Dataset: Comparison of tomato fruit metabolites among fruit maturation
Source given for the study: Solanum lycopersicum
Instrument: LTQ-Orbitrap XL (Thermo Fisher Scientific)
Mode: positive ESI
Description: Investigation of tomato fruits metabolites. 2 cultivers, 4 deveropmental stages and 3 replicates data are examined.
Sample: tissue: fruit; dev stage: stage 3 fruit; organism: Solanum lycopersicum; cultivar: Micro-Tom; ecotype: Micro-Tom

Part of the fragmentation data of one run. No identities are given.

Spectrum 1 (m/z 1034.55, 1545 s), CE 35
398.00 (16), 416.00 (100), 578.04 (67), 710.11 (11), 872.05 (15), 902.16 (15), 1016.10 (15), 1017.25 (42)

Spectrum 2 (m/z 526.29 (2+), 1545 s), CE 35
294.56 (13), 324.55 (5), 416.02 (12), 435.45 (3), 436.19 (5), 455.48 (3), 456.31 (26), 457.35 (5), 516.57 (4), 578.01 (100), 579.01 (35)

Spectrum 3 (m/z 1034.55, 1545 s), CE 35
398.05 (16), 399.07 (16), 416.00 (77), 417.03 (100), 578.08 (49), 579.06 (80), 711.27 (4), 740.67 (10), 741.38 (4), 873.17 (28), 901.84 (4), 903.08 (23), 904.03 (13), 1017.29 (38), 1018.20 (48)

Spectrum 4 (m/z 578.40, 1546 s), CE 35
578.02 (100)

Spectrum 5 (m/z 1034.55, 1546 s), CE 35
398.01 (16), 415.98 (100), 578.05 (54), 872.10 (12), 902.08 (14), 1016.04 (12), 1017.23 (36)

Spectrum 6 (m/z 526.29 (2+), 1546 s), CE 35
294.57 (13), 324.54 (5), 415.99 (12), 435.85 (7), 450.91 (3), 455.43 (5), 456.32 (24), 516.71 (4), 577.98 (100), 579.05 (6)

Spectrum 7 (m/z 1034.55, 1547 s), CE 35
381.04 (4), 398.02 (16), 399.12 (12), 415.98 (88), 417.01 (100), 418.18 (5), 542.14 (3), 543.07 (4), 578.00 (31), 578.99 (65), 711.10 (5), 740.34 (5), 741.04 (13), 873.01 (23), 874.15 (4), 902.29 (4), 903.18 (30), 904.08 (9), 1017.33 (38), 1018.25 (31)

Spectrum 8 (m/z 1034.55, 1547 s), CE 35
398.01 (1), 416.03 (6), 578.06 (3), 872.05 (1), 902.16 (1), 1016.13 (1), 1017.16 (3), 1034.15 (100)

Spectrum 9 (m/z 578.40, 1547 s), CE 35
578.00 (100)

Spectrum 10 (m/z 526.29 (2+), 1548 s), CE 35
294.56 (14), 324.57 (5), 415.92 (11), 417.02 (5), 436.14 (7), 455.66 (5), 456.38 (23), 457.41 (4), 577.98 (100), 579.03 (41)

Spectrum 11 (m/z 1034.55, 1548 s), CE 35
397.89 (19), 398.94 (13), 416.02 (99), 417.00 (100), 418.14 (3), 560.10 (3), 578.08 (51), 579.00 (80), 710.02 (3), 711.16 (7), 740.46 (6), 741.23 (13), 872.50 (9), 873.18 (26), 903.12 (29), 904.12 (11), 1017.16 (32), 1018.16 (65)

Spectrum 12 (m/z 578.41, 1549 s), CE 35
578.06 (100)

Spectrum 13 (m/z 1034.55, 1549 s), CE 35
398.00 (20), 416.07 (100), 578.12 (55), 740.06 (11), 872.02 (14), 902.04 (17), 903.02 (10), 1016.02 (18), 1017.10 (43)

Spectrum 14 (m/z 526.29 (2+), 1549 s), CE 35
294.61 (15), 324.54 (5), 416.01 (9), 416.99 (5), 436.25 (9), 451.10 (4), 455.80 (7), 456.48 (20), 457.50 (6), 517.22 (4), 525.91 (6), 560.00 (3), 578.07 (100), 579.03 (56)

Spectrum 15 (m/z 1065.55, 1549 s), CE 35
416.86 (48), 578.83 (100), 740.75 (33), 884.93 (4), 902.69 (23), 1065.19 (3)

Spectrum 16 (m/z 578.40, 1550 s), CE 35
578.09 (100)

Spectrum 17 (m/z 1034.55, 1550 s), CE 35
397.97 (18), 415.93 (100), 578.03 (66), 872.06 (15), 902.07 (17), 1016.16 (21), 1017.29 (41)

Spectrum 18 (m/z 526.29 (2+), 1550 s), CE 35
294.54 (15), 324.50 (4), 415.94 (11), 435.95 (6), 455.49 (4), 456.32 (27), 516.90 (4), 525.90 (5), 577.96 (100), 578.95 (6)

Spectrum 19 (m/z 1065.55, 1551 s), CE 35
324.47 (4), 398.88 (3), 416.84 (52), 578.85 (100), 740.81 (36), 902.26 (4), 902.88 (20)

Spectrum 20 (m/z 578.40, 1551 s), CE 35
578.03 (100)

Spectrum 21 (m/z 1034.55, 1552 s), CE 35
397.99 (1), 415.94 (5), 578.09 (4), 740.05 (1), 872.10 (1), 902.11 (1), 1016.23 (1), 1017.24 (2), 1034.17 (100)

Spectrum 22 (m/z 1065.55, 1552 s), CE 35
416.88 (55), 578.84 (100), 740.20 (3), 740.95 (32), 884.90 (6), 902.76 (21)

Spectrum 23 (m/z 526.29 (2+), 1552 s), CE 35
294.56 (15), 295.66 (3), 324.55 (5), 415.97 (8), 416.99 (6), 436.35 (8), 456.35 (27), 457.48 (9), 517.24 (5), 525.90 (8), 578.02 (100), 579.02 (65)

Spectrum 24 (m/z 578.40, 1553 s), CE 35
416.96 (100)

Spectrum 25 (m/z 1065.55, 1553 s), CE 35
416.93 (53), 578.83 (100), 740.78 (35), 884.80 (5), 902.91 (21)

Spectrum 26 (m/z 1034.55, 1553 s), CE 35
397.96 (13), 415.93 (100), 578.09 (74), 740.04 (12), 872.19 (11), 902.29 (16), 903.16 (10), 1016.11 (16), 1017.12 (38)

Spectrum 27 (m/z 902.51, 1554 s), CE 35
397.91 (14), 415.98 (100), 577.90 (34), 739.96 (13), 885.16 (22)

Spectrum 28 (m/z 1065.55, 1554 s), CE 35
399.00 (3), 416.86 (58), 486.43 (3), 578.43 (14), 579.03 (100), 740.83 (38), 884.87 (6), 902.09 (4), 902.75 (24), 1046.84 (4), 1065.15 (4)

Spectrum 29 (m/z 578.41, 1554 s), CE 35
417.02 (1), 578.04 (100)

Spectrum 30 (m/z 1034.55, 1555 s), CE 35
398.02 (21), 415.94 (100), 417.03 (11), 578.04 (77), 740.05 (10), 872.13 (17), 902.11 (18), 1016.13 (22), 1017.25 (51)

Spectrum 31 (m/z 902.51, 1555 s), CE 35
415.99 (4), 578.06 (2), 885.18 (1), 902.15 (100)

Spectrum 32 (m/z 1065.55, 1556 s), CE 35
324.51 (3), 398.86 (3), 416.91 (60), 578.25 (9), 578.95 (100), 740.88 (40), 884.74 (4), 902.31 (7), 902.94 (22)

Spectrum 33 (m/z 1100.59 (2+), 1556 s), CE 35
484.90 (25), 597.69 (8), 606.64 (8), 646.86 (51), 664.91 (100), 730.01 (6), 744.93 (4), 891.12 (12), 892.06 (21), 922.18 (4), 938.08 (5), 938.97 (4), 969.97 (13), 981.72 (6), 987.19 (5), 988.12 (5), 1019.84 (4), 1043.00 (38), 1072.90 (7), 1081.51 (9), 1083.20 (63), 1100.88 (20)

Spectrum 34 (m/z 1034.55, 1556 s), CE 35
398.05 (19), 415.97 (100), 578.08 (76), 872.12 (14), 902.07 (23), 1016.07 (23), 1017.27 (42)

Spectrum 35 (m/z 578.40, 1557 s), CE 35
417.03 (100)

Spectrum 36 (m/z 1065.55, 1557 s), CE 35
398.87 (3), 416.88 (51), 578.84 (100), 740.77 (38), 884.89 (5), 902.69 (24)

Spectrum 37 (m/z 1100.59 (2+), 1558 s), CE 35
484.94 (30), 486.01 (5), 535.99 (5), 606.83 (8), 646.94 (28), 664.90 (100), 730.10 (9), 744.88 (9), 777.85 (5), 833.43 (6), 834.27 (4), 858.93 (4), 890.86 (13), 970.00 (5), 971.70 (3), 1043.17 (26), 1043.94 (4), 1048.06 (13), 1082.18 (8), 1083.16 (89), 1084.09 (5), 1408.14 (6)

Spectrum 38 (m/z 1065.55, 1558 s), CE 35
324.51 (5), 399.88 (3), 416.86 (42), 417.93 (50), 578.87 (67), 579.85 (100), 740.83 (16), 741.81 (46), 885.77 (8), 903.04 (12), 903.79 (32), 1047.96 (4)

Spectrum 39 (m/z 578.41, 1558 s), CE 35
416.97 (1), 456.34 (1), 578.04 (100)

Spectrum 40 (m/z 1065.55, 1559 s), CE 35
416.85 (58), 578.80 (100), 740.78 (34), 884.78 (5), 902.77 (27), 1046.91 (3), 1065.19 (6)

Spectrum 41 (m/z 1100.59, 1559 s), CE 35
338.80 (4), 484.88 (17), 485.95 (4), 503.67 (8), 535.89 (3), 606.64 (5), 631.69 (4), 646.84 (63), 664.83 (100), 776.72 (3), 777.88 (4), 859.17 (4), 874.89 (7), 891.10 (14), 891.95 (18), 970.22 (8), 1043.10 (46), 1051.60 (5), 1065.06 (4), 1073.02 (4), 1081.93 (3), 1083.25 (84)

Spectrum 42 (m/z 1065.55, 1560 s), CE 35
324.50 (3), 416.88 (45), 417.93 (47), 578.85 (67), 579.84 (100), 741.11 (26), 741.98 (30), 885.89 (5), 902.77 (9), 903.80 (42), 1047.94 (5)

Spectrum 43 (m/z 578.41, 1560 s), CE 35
416.95 (1), 456.30 (1), 578.03 (100)

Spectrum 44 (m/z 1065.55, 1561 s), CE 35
416.95 (54), 578.85 (100), 740.75 (36), 884.73 (4), 902.69 (25)

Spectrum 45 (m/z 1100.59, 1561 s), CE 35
338.80 (5), 484.82 (25), 485.89 (7), 597.96 (3), 606.97 (6), 631.81 (3), 646.36 (3), 646.99 (29), 664.88 (100), 745.13 (3), 778.01 (5), 785.87 (4), 873.35 (4), 891.07 (9), 892.07 (17), 970.09 (6), 1043.11 (48), 1082.02 (10), 1082.92 (51), 1083.53 (32), 1092.09 (3)

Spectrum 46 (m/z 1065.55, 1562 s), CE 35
324.46 (4), 416.81 (42), 417.82 (54), 578.86 (66), 579.83 (100), 741.00 (22), 741.86 (37), 886.04 (4), 903.04 (8), 903.80 (35)

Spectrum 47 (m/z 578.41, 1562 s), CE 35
417.08 (1), 456.36 (1), 457.55 (1), 487.32 (1), 519.00 (1), 578.01 (100)

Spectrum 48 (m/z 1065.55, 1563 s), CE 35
416.95 (56), 578.85 (100), 740.76 (34), 884.78 (5), 902.73 (27)

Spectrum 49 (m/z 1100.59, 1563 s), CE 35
484.94 (22), 485.88 (10), 606.89 (7), 632.15 (4), 646.82 (31), 664.88 (82), 683.23 (6), 745.15 (13), 777.97 (7), 834.04 (5), 874.87 (7), 891.02 (8), 891.89 (9), 970.07 (12), 1043.10 (34), 1065.01 (5), 1073.03 (12), 1082.16 (9), 1083.18 (100), 1090.93 (7), 1095.33 (11), 1100.80 (14)

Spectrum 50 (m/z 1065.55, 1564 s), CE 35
324.55 (3), 399.88 (3), 416.85 (45), 417.87 (46), 578.17 (6), 578.91 (61), 579.83 (100), 740.96 (19), 741.85 (40), 885.86 (8), 903.07 (10), 903.92 (32)

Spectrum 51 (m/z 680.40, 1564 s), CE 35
605.91 (9), 619.98 (100), 621.01 (32)

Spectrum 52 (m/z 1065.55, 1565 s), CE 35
398.93 (3), 416.88 (61), 578.86 (100), 740.76 (38), 884.94 (5), 902.19 (4), 902.88 (22)

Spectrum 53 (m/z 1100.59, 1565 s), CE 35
484.92 (29), 485.83 (8), 504.23 (3), 531.30 (4), 606.90 (5), 646.87 (50), 664.86 (94), 745.01 (3), 778.12 (4), 873.92 (8), 874.92 (13), 890.83 (13), 892.06 (13), 938.16 (5), 946.13 (5), 970.04 (5), 1042.93 (37), 1065.27 (4), 1073.04 (6), 1081.86 (11), 1083.20 (100)

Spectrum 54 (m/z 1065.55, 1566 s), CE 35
416.82 (44), 417.92 (49), 578.83 (57), 579.83 (100), 741.01 (17), 741.89 (39), 885.92 (4), 903.00 (8), 903.76 (29), 1047.77 (5)

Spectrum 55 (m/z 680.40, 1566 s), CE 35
605.83 (12), 606.93 (5), 619.92 (100), 621.01 (57)

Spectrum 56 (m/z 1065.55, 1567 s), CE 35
416.81 (61), 578.87 (100), 740.83 (36), 884.85 (5), 902.75 (22), 1046.83 (3)

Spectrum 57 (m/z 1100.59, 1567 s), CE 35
338.76 (6), 457.76 (4), 484.98 (30), 535.74 (6), 565.78 (6), 579.27 (4), 598.04 (5), 606.81 (12), 616.02 (5), 646.89 (29), 664.00 (4), 664.87 (76), 729.82 (5), 890.91 (23), 892.01 (14), 937.99 (8), 969.94 (20), 1043.04 (29), 1065.04 (7), 1081.70 (6), 1083.31 (100), 1100.97 (15)

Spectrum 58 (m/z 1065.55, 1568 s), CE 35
324.54 (4), 416.81 (42), 417.96 (46), 578.87 (54), 579.84 (100), 741.06 (19), 741.84 (35), 885.85 (4), 902.98 (9), 903.79 (27), 1047.78 (5)

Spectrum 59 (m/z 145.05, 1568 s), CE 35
144.58 (100)

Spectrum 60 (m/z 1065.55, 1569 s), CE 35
324.64 (3), 416.87 (59), 578.84 (100), 740.84 (38), 884.78 (5), 902.68 (26)
